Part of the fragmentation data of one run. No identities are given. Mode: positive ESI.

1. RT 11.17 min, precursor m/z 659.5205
masses = np.array([659.5132,319.2245,376.2850,379.1592,656.3941,380.2917,362.3385,377.2661,376.2494,495.1818,278.2415,285.0108,267.2745,233.1855])
heights = np.array([1.00,0.17,0.12,0.12,0.11,0.11,0.11,0.11,0.10,0.09,0.08,0.08,0.08,0.08])

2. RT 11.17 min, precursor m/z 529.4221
masses = np.array([497.3934,529.4207,498.3981,262.1480,526.4485,191.1020,461.4015,499.3802,481.3413,527.4117,510.4570,499.0746])
heights = np.array([1.00,0.56,0.22,0.10,0.10,0.10,0.09,0.08,0.07,0.06,0.06,0.04])

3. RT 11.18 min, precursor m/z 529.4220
masses = np.array([529.4249,497.3970,499.3945,357.3483,464.0045,526.3150,498.3929,527.4201,472.3813,278.9903,201.0069,449.1758,237.1457,455.3712])
heights = np.array([1.00,0.43,0.18,0.17,0.11,0.11,0.10,0.10,0.09,0.07,0.07,0.06,0.06,0.05])

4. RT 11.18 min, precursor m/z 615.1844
masses = np.array([357.0656,299.0605,241.0897,287.0083,285.0095,239.0958,358.0669,355.0700,421.0036,301.0584,288.0106,268.9936,286.0134,281.0474])
heights = np.array([1.00,0.64,0.52,0.47,0.44,0.37,0.36,0.36,0.32,0.31,0.29,0.25,0.24,0.23])

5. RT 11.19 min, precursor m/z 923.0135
masses = np.array([923.0173,355.0831,371.0932,299.0610,579.2913,429.0984,372.1096,919.5520,356.0655,623.2517,855.9910,619.5157,374.0802,622.2314])
heights = np.array([1.00,0.51,0.45,0.39,0.28,0.27,0.26,0.24,0.21,0.21,0.21,0.20,0.19,0.19])

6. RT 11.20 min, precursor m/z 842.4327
masses = np.array([842.4254,392.2162,473.2761,575.4880,360.1818,439.2532,840.6011,215.1840,499.4073,840.4500,534.3308,544.4871,650.4935,657.3452])
heights = np.array([1.00,0.15,0.14,0.12,0.11,0.11,0.09,0.09,0.09,0.09,0.09,0.09,0.09,0.08])

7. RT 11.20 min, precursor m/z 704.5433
masses = np.array([322.1624,434.2879,286.1423,462.2850,304.1552,350.1589,245.1147,463.2891,323.1680,351.1641,546.4108,435.3020,287.1501,592.4088])
heights = np.array([1.00,0.71,0.62,0.47,0.44,0.43,0.22,0.18,0.15,0.15,0.14,0.12,0.12,0.11])

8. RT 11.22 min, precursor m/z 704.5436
masses = np.array([350.1591,322.1637,286.1424,462.2834,434.2879,304.1567,351.1648,245.1148,323.1646,305.1566,287.1492,435.2956,546.4145,190.1259])
heights = np.array([1.00,0.99,0.86,0.85,0.84,0.73,0.23,0.22,0.20,0.19,0.19,0.18,0.17,0.16])

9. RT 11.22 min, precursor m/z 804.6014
masses = np.array([804.5997,783.2079,654.7143,365.2210,614.0641,576.5041,580.3400,279.1453,661.4700,292.2289,746.5947,802.7571,601.5294,802.5103])
heights = np.array([1.00,0.19,0.14,0.14,0.14,0.12,0.12,0.11,0.11,0.11,0.11,0.11,0.11,0.11])

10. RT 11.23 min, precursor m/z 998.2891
masses = np.array([355.0699,429.0855,359.0282,299.0632,341.0086,371.1010,281.0508,357.0692,373.1033,430.0850,372.0984,239.0987,865.0699,356.0699])
heights = np.array([1.00,0.48,0.45,0.45,0.36,0.35,0.24,0.20,0.20,0.20,0.19,0.12,0.11,0.10])

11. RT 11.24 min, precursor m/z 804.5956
masses = np.array([804.5966,802.5989,423.1834,401.2929,199.1198,534.2863,692.4860,384.3867,801.6038,229.2031,376.2293,195.1389,477.3607,684.5269])
heights = np.array([1.00,0.33,0.23,0.22,0.22,0.22,0.22,0.20,0.19,0.17,0.16,0.16,0.16,0.15])

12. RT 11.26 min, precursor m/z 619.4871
masses = np.array([619.4834,617.4733,209.0789,507.3644,412.9167,615.5010,299.1935,352.1484,378.1711,218.1324,463.2679,185.9498,451.3755,430.1536])
heights = np.array([1.00,0.89,0.37,0.27,0.14,0.14,0.12,0.12,0.11,0.11,0.11,0.11,0.10,0.09])

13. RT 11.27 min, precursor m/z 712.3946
masses = np.array([710.3763,712.3926,335.1574,432.2798,452.4443,300.1194,657.4655,450.4622,287.0757,407.3115,710.1740,197.0807,420.2244,710.6476])
heights = np.array([1.00,0.83,0.20,0.19,0.18,0.17,0.16,0.15,0.13,0.13,0.13,0.12,0.12,0.11])

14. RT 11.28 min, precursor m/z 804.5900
masses = np.array([804.5882,739.9614,281.2489,723.6215,633.4559,307.2174,744.5747,291.1389,493.2181,598.4277,476.4162,770.4431,802.4505,604.4426])
heights = np.array([1.00,0.09,0.09,0.09,0.08,0.08,0.08,0.08,0.08,0.07,0.07,0.07,0.07,0.06])

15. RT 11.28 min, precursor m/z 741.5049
masses = np.array([741.5002,738.6173,739.6201,236.1445,307.2531,403.3087,377.3312,225.1246,739.5868,277.1768,738.3951,211.0926,283.2593,596.4711])
heights = np.array([1.00,0.32,0.14,0.14,0.12,0.11,0.11,0.10,0.10,0.10,0.10,0.09,0.09,0.09])

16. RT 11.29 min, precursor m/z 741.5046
masses = np.array([741.4990,738.6180,739.5581,474.3699,667.7891,739.6221,467.3640,738.3926,687.4511,617.4149,475.3922,191.1098,335.2741,658.6521])
heights = np.array([1.00,0.57,0.25,0.17,0.14,0.13,0.13,0.13,0.13,0.12,0.11,0.10,0.10,0.10])

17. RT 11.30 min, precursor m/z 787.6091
masses = np.array([787.5984,615.4944,783.5615,576.5037,767.6343,785.7390,295.2194,307.2256,630.4860,165.0831,442.2101,552.3444,320.9797,391.3286])
heights = np.array([1.00,0.33,0.26,0.18,0.16,0.15,0.15,0.14,0.14,0.14,0.13,0.13,0.12,0.12])

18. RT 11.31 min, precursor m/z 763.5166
masses = np.array([343.0143,551.3281,359.0278,345.1228,281.0516,665.3402,236.1546,343.1879,505.0974,608.4001,664.4426,503.4215,278.1464,498.3904])
heights = np.array([1.00,0.76,0.66,0.55,0.49,0.49,0.46,0.46,0.45,0.45,0.43,0.41,0.39,0.38])

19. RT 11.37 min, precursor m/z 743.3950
masses = np.array([685.4319,686.4296,741.4998,551.3342,687.4603,424.2863,685.5699,663.4462,693.1260,688.4731,517.4129,612.6484,723.4917,467.3633])
heights = np.array([1.00,0.41,0.14,0.13,0.11,0.10,0.08,0.08,0.08,0.08,0.08,0.08,0.06,0.05])

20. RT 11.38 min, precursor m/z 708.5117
masses = np.array([551.3270,607.3900,496.2683,608.4023,552.3280,495.2670,663.4778,487.0316,705.5815,664.4390,299.2634,495.3788,664.4855,551.0524])
heights = np.array([1.00,0.60,0.31,0.28,0.23,0.19,0.14,0.14,0.11,0.11,0.11,0.10,0.09,0.09])

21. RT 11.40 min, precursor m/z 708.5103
masses = np.array([551.3267,607.3853,495.2596,608.3901,552.3358,663.4482,439.2001,423.3978,496.2683,608.4363,305.1744,513.4270,227.1789,333.1789])
heights = np.array([1.00,0.80,0.72,0.56,0.53,0.48,0.22,0.21,0.17,0.17,0.16,0.15,0.14,0.14])

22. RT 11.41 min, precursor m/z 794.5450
masses = np.array([607.3885,551.3294,663.4525,608.3963,552.3307,495.2650,664.4517,238.0763,540.3254,626.3613,356.0684,504.3598,553.3446,241.0686])
heights = np.array([1.00,0.85,0.46,0.32,0.29,0.25,0.21,0.14,0.11,0.11,0.10,0.10,0.09,0.09])

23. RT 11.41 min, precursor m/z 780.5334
masses = np.array([551.3254,607.3845,495.2634,608.3914,663.4581,552.3250,664.4756,184.0754,362.0272,553.3586,759.3367,450.2533,225.0653,777.6395])
heights = np.array([1.00,0.88,0.59,0.56,0.32,0.32,0.31,0.27,0.22,0.18,0.18,0.17,0.16,0.16])

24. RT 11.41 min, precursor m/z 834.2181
masses = np.array([355.0665,299.0646,281.0515,357.0613,371.1006,429.0885,225.0484,359.0266,300.0503,227.0201,373.0785,269.0014,607.3889,353.2053])
heights = np.array([1.00,0.88,0.42,0.40,0.31,0.29,0.25,0.25,0.20,0.19,0.18,0.17,0.16,0.16])

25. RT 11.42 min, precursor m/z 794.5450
masses = np.array([607.3870,551.3290,552.3255,608.3889,663.4520,664.4501,495.2641,792.7019,238.0887,551.3743,257.1085,237.0740,675.5018,779.5463])
heights = np.array([1.00,0.58,0.56,0.41,0.38,0.32,0.32,0.24,0.20,0.18,0.17,0.17,0.17,0.16])

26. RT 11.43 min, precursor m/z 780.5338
masses = np.array([607.3886,551.3315,299.0578,778.6440,356.0816,552.3293,663.4514,664.4599,355.0742,184.0755,225.0608,376.0810,777.6636,496.2807])
heights = np.array([1.00,0.67,0.24,0.21,0.15,0.15,0.15,0.14,0.14,0.14,0.12,0.12,0.12,0.12])

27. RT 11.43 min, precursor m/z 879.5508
masses = np.array([237.0803,217.1030,238.0780,463.2911,225.0475,239.0834,236.8273,519.3436,817.0591,223.0580,877.7490,603.1724,213.1996,239.7856])
heights = np.array([1.00,0.64,0.32,0.13,0.10,0.08,0.08,0.08,0.08,0.07,0.07,0.07,0.07,0.07])

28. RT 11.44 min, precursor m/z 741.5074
masses = np.array([741.5030,685.4400,686.4462,738.6396,738.6124,739.6267,217.1011,685.5211,565.4327,739.6754,495.2843,706.5260,314.1315,500.3963])
heights = np.array([1.00,0.40,0.18,0.11,0.10,0.09,0.08,0.08,0.08,0.08,0.07,0.07,0.06,0.06])

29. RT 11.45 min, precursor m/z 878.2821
masses = np.array([237.0784,238.0795,217.1035,311.1006,239.0771,223.0628,225.0427])
heights = np.array([1.00,0.16,0.11,0.09,0.08,0.07,0.06])

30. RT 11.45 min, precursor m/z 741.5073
masses = np.array([741.5020,685.4441,500.4035,222.1445,456.3549,738.5126,739.6221,686.4467,739.6931,345.2819,607.3929,602.2824,219.0604,391.2363])
heights = np.array([1.00,0.12,0.08,0.08,0.07,0.05,0.05,0.05,0.04,0.04,0.04,0.04,0.04,0.04])

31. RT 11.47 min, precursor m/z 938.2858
masses = np.array([237.0767,355.0681,359.0291,357.0662,281.0549,371.1028,429.0861,431.0924,299.0558,287.0065,285.0080,373.0818,360.0228,356.0691])
heights = np.array([1.00,0.99,0.55,0.44,0.43,0.33,0.33,0.32,0.31,0.29,0.28,0.23,0.21,0.18])

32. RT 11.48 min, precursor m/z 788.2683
masses = np.array([237.0809,238.0793,786.6110,273.1935,311.0934,663.4750,608.4034,664.4586,307.2356,621.4219,629.5269,730.5516,371.1080,573.5106])
heights = np.array([1.00,0.20,0.16,0.13,0.11,0.11,0.09,0.09,0.09,0.09,0.09,0.09,0.08,0.08])

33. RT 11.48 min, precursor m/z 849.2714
masses = np.array([355.0663,356.0698,225.0408,845.4608,341.0206,372.1059,299.0671,359.0227,360.0274,371.0993,357.0751,209.0058,300.0670,847.6212])
heights = np.array([1.00,0.45,0.30,0.27,0.26,0.26,0.23,0.23,0.23,0.20,0.19,0.17,0.17,0.16])

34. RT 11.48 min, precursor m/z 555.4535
masses = np.array([555.4530,355.0619,227.0176,553.4644,293.0734,431.0757,552.4454,454.1628,498.1954,219.1050,323.1891,553.5439,533.3871])
heights = np.array([1.00,0.11,0.08,0.08,0.07,0.07,0.05,0.05,0.05,0.04,0.04,0.04,0.03])

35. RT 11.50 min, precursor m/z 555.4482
masses = np.array([555.4473,454.4146,202.1731,373.0814,552.4167,285.0045,551.6508,553.4364,537.4809,267.9914,407.3064,509.4290,516.4326,393.4009])
heights = np.array([1.00,0.07,0.07,0.07,0.07,0.06,0.06,0.06,0.06,0.05,0.05,0.05,0.05,0.04])

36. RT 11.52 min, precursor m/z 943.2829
masses = np.array([355.0704,359.0245,357.0661,237.0809,356.0652,238.0773,360.0277,299.0612,374.0815,429.0944,430.0680,299.0895,301.0559,358.0774])
heights = np.array([1.00,0.85,0.84,0.65,0.55,0.37,0.37,0.27,0.24,0.24,0.23,0.23,0.21,0.20])

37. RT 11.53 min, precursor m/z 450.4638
masses = np.array([368.3883,450.4632,369.3932,370.9854,299.3147,366.3940,370.3919,267.0978,447.4744])
heights = np.array([1.00,0.63,0.21,0.06,0.05,0.05,0.04,0.04,0.04])

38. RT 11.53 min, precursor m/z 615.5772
masses = np.array([615.5754,560.5115,561.4635,612.5111,377.2181,253.1811,361.0600,405.9655,360.1417,473.4593,288.0063,573.3594,333.2368,613.3779])
heights = np.array([1.00,0.10,0.08,0.07,0.06,0.06,0.05,0.05,0.04,0.04,0.04,0.04,0.04,0.04])

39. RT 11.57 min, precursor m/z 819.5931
masses = np.array([819.6010,817.5923,817.4490,816.4540,815.4435,536.9598,253.1485,720.9692,197.1175,263.1366,366.3180,233.1860,170.0475,615.5019])
heights = np.array([1.00,0.57,0.30,0.23,0.20,0.17,0.15,0.14,0.14,0.14,0.14,0.14,0.12,0.12])

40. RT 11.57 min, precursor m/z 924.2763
masses = np.array([922.0127,355.0678,359.0272,429.0883,285.0038,356.0621,300.0761,902.5422,371.0986,536.2344,266.9995,223.0643,299.0588,357.0559])
heights = np.array([1.00,0.79,0.63,0.53,0.44,0.43,0.36,0.35,0.29,0.27,0.26,0.24,0.20,0.20])

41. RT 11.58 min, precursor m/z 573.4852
masses = np.array([573.4805,316.2453,515.3663,479.2677,539.4323])
heights = np.array([1.00,0.11,0.07,0.05,0.04])

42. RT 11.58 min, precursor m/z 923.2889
masses = np.array([355.0721,299.0648,429.1044,356.0729,359.0282,429.0790,371.0966,285.0071,342.0162,919.6473,266.9971,373.0916,921.5172,920.5750])
heights = np.array([1.00,0.36,0.34,0.34,0.29,0.28,0.26,0.23,0.21,0.17,0.16,0.15,0.15,0.15])

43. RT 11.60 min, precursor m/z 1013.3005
masses = np.array([355.0663,237.0802,371.1020,359.0300,299.0583,429.0911,356.0773,415.0354,300.0620,341.0181,445.1080,430.0979,505.0999,225.0358])
heights = np.array([1.00,0.69,0.46,0.45,0.42,0.37,0.34,0.25,0.25,0.19,0.19,0.18,0.18,0.16])

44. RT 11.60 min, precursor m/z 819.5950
masses = np.array([819.5893,816.4406,817.5673,817.6166,516.8423,229.1886,381.3174,257.2276,299.0647,305.1385,707.4722,296.0839,267.0881,380.2201])
heights = np.array([1.00,0.34,0.29,0.19,0.16,0.10,0.09,0.09,0.09,0.09,0.08,0.08,0.08,0.08])

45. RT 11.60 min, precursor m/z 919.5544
masses = np.array([355.0694,429.0842,359.0273,285.0103,430.0876,223.0627,360.0306,341.0136,917.5358,371.0988,357.0714,225.0439,299.0656,373.0743])
heights = np.array([1.00,0.59,0.39,0.21,0.21,0.20,0.20,0.20,0.19,0.18,0.18,0.16,0.15,0.15])

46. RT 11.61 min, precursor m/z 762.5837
masses = np.array([762.5836,606.4689,760.6112,650.4584,265.1888,607.4775,651.4677,551.3196,502.3999,604.4622,484.3718,759.5564,482.3839,494.3436])
heights = np.array([1.00,0.36,0.25,0.17,0.16,0.16,0.16,0.15,0.14,0.13,0.13,0.13,0.13,0.12])

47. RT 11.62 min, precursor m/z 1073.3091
masses = np.array([355.0704,371.1009,429.0873,359.0243,299.0631,446.1166,430.0901,356.0716,281.0563,445.1342,360.0242,341.0205,357.0740,372.0989])
heights = np.array([1.00,0.65,0.63,0.47,0.45,0.34,0.24,0.21,0.19,0.19,0.19,0.19,0.19,0.18])

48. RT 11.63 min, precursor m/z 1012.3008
masses = np.array([355.0697,429.0884,237.0785,356.0695,359.0263,299.0608,371.0986,430.0869,431.0885,281.0502,223.0653,341.0176,285.0086,282.0495])
heights = np.array([1.00,0.44,0.43,0.37,0.29,0.28,0.23,0.13,0.12,0.12,0.11,0.10,0.10,0.09])

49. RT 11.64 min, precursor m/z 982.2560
masses = np.array([355.0677,356.0717,429.0883,299.0604,415.0324,372.1024,341.0196,373.1080,371.1026,298.0788,445.1090,285.0061,300.0653,357.0679])
heights = np.array([1.00,0.77,0.42,0.32,0.32,0.28,0.23,0.22,0.21,0.16,0.15,0.13,0.13,0.13])

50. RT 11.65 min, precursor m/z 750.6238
masses = np.array([750.6190,748.5557,747.6299,747.5722,748.5853,574.4843,589.4603,619.5029,746.5966,747.7018,543.4479,652.4855,260.1943,203.1401])
heights = np.array([1.00,0.07,0.06,0.05,0.05,0.05,0.04,0.04,0.04,0.03,0.03,0.03,0.03,0.03])

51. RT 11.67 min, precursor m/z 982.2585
masses = np.array([355.0689,299.0580,429.0912,297.0866,431.0845,356.0703,371.0937,372.1009,285.0087,221.0873,447.1070,503.1169,360.0205,359.0219])
heights = np.array([1.00,0.43,0.31,0.29,0.23,0.20,0.19,0.15,0.14,0.13,0.13,0.13,0.12,0.12])

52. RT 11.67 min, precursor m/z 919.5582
masses = np.array([355.0672,356.0670,371.1007,429.0837,299.0590,373.0792,919.5544,359.0232,341.0177,445.1090,591.2545,285.0116,225.0409,901.5460])
heights = np.array([1.00,0.48,0.25,0.25,0.24,0.21,0.18,0.15,0.14,0.14,0.12,0.11,0.10,0.09])

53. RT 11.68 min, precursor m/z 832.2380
masses = np.array([355.0701,299.0625,356.0687,415.0341,239.0941,359.0255,429.0882,357.0696,225.0426,221.0847,240.0975,489.0532,281.0474,267.0021])
heights = np.array([1.00,0.62,0.55,0.30,0.27,0.25,0.21,0.20,0.16,0.15,0.14,0.12,0.12,0.11])

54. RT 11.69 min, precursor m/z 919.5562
masses = np.array([355.0693,919.5552,359.0364,678.3033,591.2685,285.0101,592.2660,299.0656,915.6726,677.2848,429.0869,372.1008,373.0779,287.0118])
heights = np.array([1.00,0.29,0.26,0.22,0.22,0.20,0.20,0.19,0.18,0.17,0.16,0.14,0.14,0.14])

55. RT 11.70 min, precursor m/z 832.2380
masses = np.array([355.0692,299.0590,239.0937,415.0341,356.0683,359.0261,429.0859,357.0607,281.0504,360.0215,416.0361,373.0779,301.0595,285.0100])
heights = np.array([1.00,0.52,0.44,0.35,0.34,0.15,0.15,0.15,0.14,0.12,0.12,0.12,0.11,0.11])

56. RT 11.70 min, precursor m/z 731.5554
masses = np.array([731.5579,433.3069,729.5436,434.3034,243.1594,729.6164,675.5214,615.5089,729.4206,363.2249,347.2497,237.0800,227.1749,319.2303])
heights = np.array([1.00,0.73,0.46,0.39,0.19,0.15,0.14,0.14,0.14,0.13,0.13,0.11,0.11,0.11])

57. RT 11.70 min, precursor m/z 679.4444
masses = np.array([643.4639,551.3251,495.2675,644.4604,607.3932,677.4280,676.4570,621.4910,663.4486,242.1224,608.4435,604.5767,409.2709,552.3408])
heights = np.array([1.00,0.55,0.39,0.30,0.26,0.18,0.14,0.13,0.12,0.11,0.10,0.09,0.09,0.09])

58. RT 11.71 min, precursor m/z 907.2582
masses = np.array([355.0672,359.0258,429.0818,904.5602,903.5656,356.0646,886.5463,885.5443,239.0923,299.0561,341.0152,357.0661,360.0251,416.0464])
heights = np.array([1.00,0.86,0.74,0.57,0.40,0.38,0.38,0.31,0.30,0.27,0.26,0.25,0.24,0.24])

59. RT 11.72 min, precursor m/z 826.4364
masses = np.array([826.4349,823.5971,774.9901,267.0799,313.1893,231.1336,340.1140,478.9478,521.3652,587.4125,503.0974,763.5775,447.2992,772.0700])
heights = np.array([1.00,0.12,0.08,0.08,0.07,0.07,0.07,0.07,0.06,0.06,0.05,0.05,0.05,0.05])

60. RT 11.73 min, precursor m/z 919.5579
masses = np.array([591.2543,677.2959,919.5508,592.2604,678.3124,916.6163,429.2710,902.5394,341.0108,593.2670,639.4732,916.1724,465.3317,410.2707])
heights = np.array([1.00,0.78,0.77,0.50,0.38,0.31,0.25,0.23,0.22,0.22,0.22,0.20,0.19,0.19])

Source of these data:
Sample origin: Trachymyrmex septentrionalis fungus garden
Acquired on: maXis
Method: C18 reversed phase, ESI, maXis Q-TOF
Extract: dichloromethane/methanol
Material: fungus garden
Study: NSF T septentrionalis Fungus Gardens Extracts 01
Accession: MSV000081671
